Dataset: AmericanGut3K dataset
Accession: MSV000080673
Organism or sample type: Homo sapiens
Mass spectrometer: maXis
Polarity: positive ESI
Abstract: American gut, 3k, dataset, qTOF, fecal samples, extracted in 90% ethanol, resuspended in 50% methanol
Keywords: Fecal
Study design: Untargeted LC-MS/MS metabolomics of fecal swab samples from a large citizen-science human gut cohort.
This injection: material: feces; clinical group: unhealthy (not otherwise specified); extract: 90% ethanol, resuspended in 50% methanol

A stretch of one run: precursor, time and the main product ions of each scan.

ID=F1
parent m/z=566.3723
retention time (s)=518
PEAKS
81.0334 = 2
141.0543 = 2
171.1408 = 4
175.1359 = 3
199.1676 = 2
227.2009 = 19
228.2059 = 5
255.2318 = 3
282.2781 = 4
283.2606 = 5
311.2991 = 6
312.2974 = 3
367.2373 = 2
519.8184 = 3
563.3881 = 4
563.8930 = 5
564.3808 = 2
566.3710 = 100
//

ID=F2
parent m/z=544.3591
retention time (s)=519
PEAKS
95.0839 = 3
99.0827 = 3
109.1022 = 5
117.0889 = 6
133.0891 = 3
135.1217 = 3
137.1054 = 4
184.1826 = 3
216.1674 = 3
227.1993 = 33
228.2075 = 10
255.2348 = 7
345.2208 = 3
430.7940 = 4
541.3730 = 9
542.3789 = 3
542.4069 = 5
544.3586 = 100
//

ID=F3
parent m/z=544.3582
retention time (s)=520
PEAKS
95.0868 = 2
117.0907 = 4
183.1765 = 2
199.1676 = 3
200.1262 = 3
227.1993 = 28
228.2057 = 3
264.2683 = 3
311.2958 = 8
312.2888 = 2
331.2163 = 2
340.3354 = 3
445.1960 = 2
533.8929 = 3
541.3705 = 6
541.8910 = 2
542.3787 = 6
544.3613 = 100
//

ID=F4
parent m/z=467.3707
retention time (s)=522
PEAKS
123.1200 = 3
133.0822 = 3
215.2575 = 3
227.0302 = 2
227.1845 = 2
228.1836 = 3
257.2390 = 2
321.3201 = 2
375.0952 = 3
419.3986 = 3
422.3644 = 2
433.3659 = 2
447.2860 = 3
449.0314 = 3
465.2216 = 2
465.3977 = 2
465.5073 = 2
467.3735 = 100
//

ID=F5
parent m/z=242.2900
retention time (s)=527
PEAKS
85.0998 = 100
113.1340 = 29
126.0544 = 37
232.8674 = 24
//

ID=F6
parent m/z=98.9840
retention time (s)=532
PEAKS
98.0745 = 12
98.9841 = 100
99.0450 = 4
//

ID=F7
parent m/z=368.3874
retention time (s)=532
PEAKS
100.0768 = 8
135.1169 = 13
167.1042 = 5
184.0342 = 5
200.2000 = 7
203.1765 = 5
218.9720 = 8
299.0714 = 10
350.3199 = 12
366.3188 = 6
366.3783 = 9
368.3924 = 100
//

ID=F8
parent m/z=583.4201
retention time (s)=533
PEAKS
99.1169 = 6
110.0715 = 6
117.0907 = 11
133.1025 = 7
168.0717 = 7
198.9123 = 6
209.1282 = 7
233.1832 = 8
255.2371 = 9
268.1750 = 7
280.2727 = 10
536.3100 = 9
553.4529 = 6
557.2565 = 9
580.3863 = 7
580.4484 = 6
581.4401 = 20
583.4190 = 100
//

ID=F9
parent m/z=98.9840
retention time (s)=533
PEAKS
98.9039 = 4
98.9640 = 11
98.9842 = 100
//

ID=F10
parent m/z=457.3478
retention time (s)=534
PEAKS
111.1191 = 11
195.1808 = 9
255.2463 = 10
256.1252 = 8
287.1511 = 8
291.0668 = 9
402.3867 = 5
457.3420 = 100
//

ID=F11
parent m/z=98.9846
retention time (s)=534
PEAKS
98.0720 = 18
98.9838 = 100
99.0656 = 5
99.0948 = 4
//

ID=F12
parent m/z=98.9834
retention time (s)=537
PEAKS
87.0066 = 6
98.9835 = 100
//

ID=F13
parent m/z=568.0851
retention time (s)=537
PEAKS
108.0849 = 19
117.0929 = 25
146.1107 = 19
175.1332 = 46
195.2256 = 19
227.2033 = 14
233.1740 = 18
255.2304 = 15
281.2986 = 16
282.2791 = 65
283.2765 = 12
299.3025 = 19
309.3045 = 12
310.3090 = 100
311.3098 = 19
327.3395 = 18
565.5750 = 65
566.5743 = 52
//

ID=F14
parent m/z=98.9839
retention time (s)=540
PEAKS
80.9749 = 11
98.9840 = 100
//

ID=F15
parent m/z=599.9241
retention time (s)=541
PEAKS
81.0308 = 12
87.0422 = 13
88.0503 = 13
137.0693 = 12
171.1348 = 21
175.1380 = 14
227.1763 = 17
227.2003 = 64
255.2325 = 100
256.2354 = 45
315.2178 = 13
337.7372 = 15
359.2410 = 14
509.0690 = 12
584.9068 = 11
596.4354 = 12
596.8886 = 16
599.9231 = 49
//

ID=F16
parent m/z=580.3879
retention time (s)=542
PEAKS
117.0959 = 4
131.0703 = 4
137.1336 = 4
215.1436 = 5
227.2001 = 11
233.1754 = 4
237.2316 = 4
247.8306 = 4
255.2337 = 17
256.2374 = 4
282.2799 = 5
315.2214 = 4
323.3021 = 4
324.2959 = 4
467.8161 = 5
548.5079 = 4
577.9133 = 6
580.3864 = 100
//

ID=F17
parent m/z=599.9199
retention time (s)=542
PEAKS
87.0452 = 34
117.0674 = 15
166.0966 = 36
177.1158 = 16
192.1803 = 20
227.2001 = 53
255.2337 = 100
256.2371 = 38
311.3065 = 22
321.3218 = 16
337.2796 = 18
355.0977 = 18
371.2315 = 15
385.2055 = 18
596.6223 = 25
597.4293 = 32
597.4579 = 30
599.9185 = 70
//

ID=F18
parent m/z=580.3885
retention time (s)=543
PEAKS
98.9838 = 6
215.1439 = 3
227.2008 = 8
229.1497 = 2
233.1717 = 2
255.2307 = 10
256.2367 = 5
282.2815 = 8
283.2824 = 3
296.2653 = 2
310.3140 = 4
324.2922 = 5
505.3294 = 2
535.5173 = 2
577.4053 = 3
578.3920 = 5
578.4213 = 4
580.3886 = 100
//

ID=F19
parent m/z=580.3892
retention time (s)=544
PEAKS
85.1010 = 3
98.9844 = 4
175.1304 = 10
178.9151 = 3
180.9595 = 3
227.1952 = 7
255.2310 = 10
278.2114 = 3
282.2787 = 6
283.2765 = 8
325.2171 = 3
435.3587 = 4
435.3858 = 4
553.4199 = 3
566.4905 = 4
577.9080 = 13
578.4285 = 6
580.3870 = 100
//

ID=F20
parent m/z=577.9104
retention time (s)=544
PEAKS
111.0418 = 15
117.0902 = 52
146.1098 = 14
175.1367 = 14
185.9385 = 16
186.1240 = 23
227.1983 = 100
233.1739 = 17
255.2298 = 76
273.1833 = 15
282.2815 = 66
310.3087 = 28
323.3083 = 17
427.2532 = 15
478.3171 = 23
510.5408 = 18
575.3730 = 67
577.9053 = 35
//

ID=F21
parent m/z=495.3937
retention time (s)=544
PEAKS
98.9841 = 100
116.9950 = 5
163.1446 = 5
169.1960 = 6
231.2090 = 5
236.2387 = 5
267.1726 = 13
287.2097 = 5
289.1596 = 4
384.3299 = 4
435.2712 = 5
435.3615 = 15
436.3482 = 7
457.3381 = 16
477.8249 = 4
492.2971 = 5
493.2466 = 4
493.3892 = 6
//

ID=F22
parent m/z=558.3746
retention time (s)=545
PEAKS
98.9896 = 11
124.0624 = 9
124.0855 = 59
126.0663 = 21
203.1216 = 8
227.1969 = 14
236.1814 = 8
255.2301 = 8
256.2514 = 12
285.2904 = 9
389.2986 = 8
435.3658 = 10
539.2548 = 10
547.8873 = 8
555.4323 = 8
555.8914 = 9
556.4109 = 21
558.3740 = 100
//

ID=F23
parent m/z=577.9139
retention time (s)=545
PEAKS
173.1166 = 53
175.1335 = 100
199.1688 = 71
215.1479 = 83
227.1942 = 64
233.1683 = 76
255.2381 = 93
283.2507 = 68
283.2828 = 50
291.2162 = 69
295.2281 = 50
297.2845 = 65
324.2856 = 53
435.3593 = 62
545.3549 = 50
575.3745 = 61
575.4064 = 78
576.3932 = 82
//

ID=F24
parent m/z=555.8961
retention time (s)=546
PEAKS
85.1033 = 10
121.1001 = 12
124.0866 = 100
154.0597 = 10
175.1448 = 11
199.1713 = 11
211.2015 = 10
225.0433 = 14
227.2024 = 16
245.0799 = 10
255.2305 = 57
291.2541 = 10
383.7151 = 11
399.6712 = 15
435.3708 = 15
514.4032 = 15
529.7847 = 11
553.3825 = 13
//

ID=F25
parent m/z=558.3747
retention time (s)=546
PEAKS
98.9877 = 5
123.0890 = 5
124.0877 = 60
125.0789 = 4
126.0622 = 5
175.1310 = 5
256.2368 = 6
264.2667 = 7
265.2820 = 4
299.0628 = 4
342.7764 = 5
400.2453 = 4
473.3722 = 6
538.5001 = 5
543.4855 = 4
556.3016 = 4
556.4065 = 9
558.3776 = 100
//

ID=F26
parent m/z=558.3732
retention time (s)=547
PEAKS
87.0438 = 12
123.0900 = 9
124.0840 = 53
125.0688 = 17
126.0662 = 12
190.9077 = 6
213.1655 = 7
228.1939 = 7
283.2577 = 9
303.2310 = 7
342.7730 = 7
435.3480 = 7
515.3174 = 9
555.2939 = 7
555.3730 = 6
555.9326 = 8
556.3719 = 16
558.3792 = 100
//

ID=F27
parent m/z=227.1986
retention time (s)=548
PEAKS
166.0320 = 7
167.1192 = 10
170.0857 = 8
227.2008 = 100
//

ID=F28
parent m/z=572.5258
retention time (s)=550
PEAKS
108.0863 = 9
170.1123 = 7
227.2024 = 21
254.2452 = 9
264.2723 = 49
265.2547 = 21
270.2820 = 10
272.2551 = 20
282.2781 = 57
283.2834 = 22
296.8845 = 9
300.2908 = 27
536.5208 = 10
554.5141 = 100
555.5172 = 41
569.4241 = 9
570.3654 = 11
570.4196 = 14
//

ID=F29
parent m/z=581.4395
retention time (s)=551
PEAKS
581.3029 = 1
581.4393 = 100
//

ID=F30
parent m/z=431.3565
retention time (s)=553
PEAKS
83.0490 = 4
98.9839 = 100
137.0602 = 4
142.9440 = 6
148.0722 = 5
165.0904 = 14
167.0711 = 34
175.1140 = 5
177.0890 = 14
188.0834 = 5
207.1012 = 10
217.1248 = 7
235.1416 = 8
263.1660 = 8
267.1724 = 8
429.2784 = 13
429.3689 = 13
431.3554 = 59
//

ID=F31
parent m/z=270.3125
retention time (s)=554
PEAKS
86.1054 = 100
213.0879 = 72
255.0763 = 70
//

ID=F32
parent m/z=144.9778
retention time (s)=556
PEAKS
85.0407 = 4
118.0601 = 3
121.9659 = 100
123.9580 = 2
131.9611 = 20
//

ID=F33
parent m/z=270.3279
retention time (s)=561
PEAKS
85.1001 = 77
148.0833 = 60
149.1315 = 45
156.0096 = 55
183.1089 = 75
214.1291 = 100
227.2555 = 88
//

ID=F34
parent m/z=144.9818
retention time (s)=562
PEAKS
85.0397 = 3
104.0411 = 9
121.9656 = 100
123.9660 = 3
131.9589 = 11
144.9825 = 27
//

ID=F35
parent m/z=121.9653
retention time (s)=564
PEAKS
121.0741 = 23
121.9655 = 100
122.0683 = 8
122.0949 = 11
//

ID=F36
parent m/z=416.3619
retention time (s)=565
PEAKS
119.0831 = 34
122.0696 = 10
135.0831 = 8
146.0928 = 7
151.0763 = 31
152.0769 = 7
173.0962 = 7
178.0977 = 9
191.1055 = 10
246.9953 = 12
261.1903 = 5
270.9815 = 6
277.1265 = 13
279.2663 = 6
309.9426 = 11
311.2984 = 11
413.3135 = 7
416.3680 = 100
//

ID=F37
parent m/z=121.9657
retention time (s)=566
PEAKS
95.0589 = 7
121.9656 = 100
//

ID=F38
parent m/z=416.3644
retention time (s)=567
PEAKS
97.0995 = 5
150.0678 = 11
151.0759 = 44
152.0775 = 7
153.0689 = 7
165.0891 = 6
177.0806 = 11
178.0890 = 9
190.0961 = 8
190.8987 = 8
191.1042 = 7
205.1194 = 6
206.1271 = 6
219.1339 = 8
301.2191 = 10
345.2625 = 10
373.3021 = 7
416.3661 = 100
//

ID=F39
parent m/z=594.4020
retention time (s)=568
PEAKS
90.0655 = 8
109.0979 = 7
116.0831 = 6
166.0993 = 6
185.2091 = 7
227.1996 = 6
255.2339 = 10
283.2662 = 9
309.3302 = 9
310.3099 = 21
338.3532 = 7
339.2957 = 6
514.8485 = 9
591.3510 = 8
591.3994 = 8
591.9172 = 23
592.3884 = 10
594.4063 = 100
//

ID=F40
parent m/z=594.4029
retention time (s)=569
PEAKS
99.0807 = 2
183.0599 = 2
227.1922 = 2
228.2166 = 2
255.2352 = 4
275.1246 = 1
283.2610 = 6
310.3116 = 2
312.2993 = 1
425.0093 = 2
467.8726 = 2
583.4208 = 2
591.9403 = 5
592.1624 = 2
592.3682 = 2
592.4325 = 5
592.4977 = 4
594.4064 = 100
//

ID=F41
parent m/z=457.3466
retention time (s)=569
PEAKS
139.1125 = 6
265.0786 = 5
384.3639 = 5
432.9218 = 5
439.7650 = 5
452.4148 = 3
454.3454 = 5
455.3380 = 12
457.3419 = 100
//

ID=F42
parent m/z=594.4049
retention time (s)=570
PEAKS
85.1027 = 2
116.0743 = 2
116.9943 = 1
141.1561 = 2
183.1737 = 2
227.1966 = 9
229.0157 = 2
255.2337 = 6
283.2647 = 7
284.2713 = 2
310.3107 = 1
529.3641 = 2
569.9407 = 2
591.4582 = 2
591.9255 = 5
592.1614 = 1
592.4393 = 8
594.4039 = 100
//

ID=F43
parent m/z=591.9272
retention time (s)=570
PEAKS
87.0413 = 54
89.0650 = 31
107.9702 = 35
204.1563 = 37
227.1970 = 100
233.1639 = 31
243.1219 = 28
255.2380 = 99
283.2646 = 83
295.1360 = 28
509.2814 = 30
527.2165 = 31
588.3770 = 59
588.5455 = 60
589.3907 = 66
589.5601 = 31
590.3712 = 36
591.9224 = 90
//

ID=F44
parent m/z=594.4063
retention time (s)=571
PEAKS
87.0430 = 2
108.0857 = 2
117.0869 = 2
199.1676 = 2
224.0621 = 2
238.2262 = 2
255.2292 = 3
283.2652 = 5
310.3130 = 6
311.3126 = 2
479.3225 = 3
557.2245 = 2
577.5015 = 2
591.3823 = 2
591.9273 = 3
591.9995 = 2
592.4313 = 8
594.4043 = 100
//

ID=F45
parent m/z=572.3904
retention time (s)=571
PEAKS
117.0969 = 12
171.0412 = 6
177.1649 = 10
179.0860 = 6
201.1671 = 7
239.2261 = 8
255.2236 = 7
283.2640 = 27
311.3183 = 7
372.2276 = 12
531.7013 = 10
548.8284 = 15
554.6452 = 10
565.7909 = 7
569.3214 = 8
569.4095 = 13
570.4914 = 9
572.3885 = 100
//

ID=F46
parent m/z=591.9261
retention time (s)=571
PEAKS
149.1293 = 35
176.1230 = 37
220.0926 = 48
223.0594 = 38
227.2062 = 62
228.2059 = 59
283.2638 = 66
310.3145 = 94
331.7174 = 38
375.2220 = 42
478.3089 = 42
588.5543 = 81
589.3350 = 48
589.4316 = 42
589.5710 = 41
589.8711 = 42
590.4152 = 39
591.9281 = 100
//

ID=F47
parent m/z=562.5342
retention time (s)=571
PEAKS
125.0713 = 10
125.1120 = 12
252.2655 = 18
264.2675 = 45
282.2394 = 10
282.2776 = 30
299.3046 = 13
310.3111 = 62
376.0601 = 12
398.2404 = 13
469.3130 = 15
489.5270 = 10
515.3217 = 18
544.5126 = 28
545.5218 = 20
559.3823 = 100
559.5246 = 36
560.3945 = 25
//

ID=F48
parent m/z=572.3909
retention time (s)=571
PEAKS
89.0594 = 4
97.0771 = 4
177.1414 = 3
211.1900 = 4
219.1171 = 3
282.2863 = 3
283.2651 = 10
329.7626 = 4
527.3590 = 4
538.4157 = 5
568.9219 = 4
569.3318 = 3
569.4116 = 12
569.9151 = 7
570.3115 = 6
570.4179 = 9
570.8730 = 5
572.3939 = 100
//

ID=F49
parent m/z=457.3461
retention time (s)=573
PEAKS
143.1076 = 5
240.1130 = 5
248.8659 = 5
289.1465 = 4
290.1595 = 7
317.2106 = 5
410.2110 = 4
411.3191 = 5
454.2264 = 5
454.3260 = 5
455.2364 = 5
455.3211 = 8
457.3418 = 100
//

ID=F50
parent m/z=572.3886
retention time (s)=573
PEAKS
125.1305 = 4
164.9209 = 4
175.1317 = 5
202.1239 = 4
255.2124 = 4
267.2903 = 4
283.2628 = 13
297.2310 = 5
534.5192 = 4
552.5345 = 5
553.5331 = 8
557.0707 = 4
569.3177 = 7
569.4884 = 4
569.9107 = 6
570.4658 = 6
570.5380 = 10
572.3908 = 100
//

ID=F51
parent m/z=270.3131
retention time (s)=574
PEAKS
85.1012 = 5
107.0631 = 4
134.0653 = 6
149.0721 = 3
152.0026 = 4
230.1396 = 5
231.1266 = 5
254.2473 = 4
270.3151 = 100
//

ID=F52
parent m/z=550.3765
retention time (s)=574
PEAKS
183.1666 = 7
213.9771 = 8
225.0550 = 12
264.2704 = 22
278.2487 = 7
282.2733 = 8
314.3049 = 8
349.2800 = 9
415.3246 = 8
429.3343 = 8
479.3230 = 28
480.3352 = 14
536.5295 = 7
547.3071 = 13
547.3427 = 9
547.8942 = 7
548.3478 = 10
550.3807 = 100
//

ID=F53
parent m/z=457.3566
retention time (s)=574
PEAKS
181.1558 = 55
191.1265 = 52
217.1266 = 100
227.0855 = 84
257.1234 = 61
261.0383 = 65
278.1477 = 87
415.2158 = 68
454.1197 = 61
455.4727 = 87
//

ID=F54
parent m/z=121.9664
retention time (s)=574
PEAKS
103.9559 = 9
121.9654 = 100
//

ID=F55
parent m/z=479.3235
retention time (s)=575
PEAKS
98.9839 = 66
100.9881 = 5
124.9388 = 7
142.9466 = 5
167.0752 = 6
219.1384 = 5
228.2340 = 5
239.2431 = 6
245.8340 = 9
255.2311 = 6
256.2644 = 6
267.1737 = 14
283.2626 = 8
311.1398 = 7
359.1526 = 5
435.3585 = 8
450.4980 = 9
479.3210 = 100
//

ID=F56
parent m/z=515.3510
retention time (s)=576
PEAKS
84.0435 = 6
101.0677 = 7
184.8930 = 8
245.1451 = 5
256.2531 = 7
367.1790 = 5
427.2584 = 7
469.3184 = 8
512.1169 = 11
513.3679 = 12
515.3533 = 100
//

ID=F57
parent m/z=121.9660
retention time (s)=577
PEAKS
80.0124 = 11
121.9652 = 100
//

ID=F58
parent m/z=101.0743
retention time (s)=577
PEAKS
84.0562 = 4
101.0708 = 100
//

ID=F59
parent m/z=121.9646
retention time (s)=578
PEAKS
121.0723 = 5
121.9649 = 100
122.0711 = 13
122.0951 = 8
//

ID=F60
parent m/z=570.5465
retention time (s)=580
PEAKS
85.0998 = 6
128.0181 = 7
146.9121 = 8
162.8998 = 5
227.2035 = 5
266.2870 = 6
268.2663 = 6
269.2644 = 5
282.2951 = 6
302.3127 = 5
311.3136 = 5
442.3315 = 5
534.5212 = 11
552.5380 = 30
553.5480 = 15
555.5864 = 6
567.5638 = 8
570.5492 = 100
//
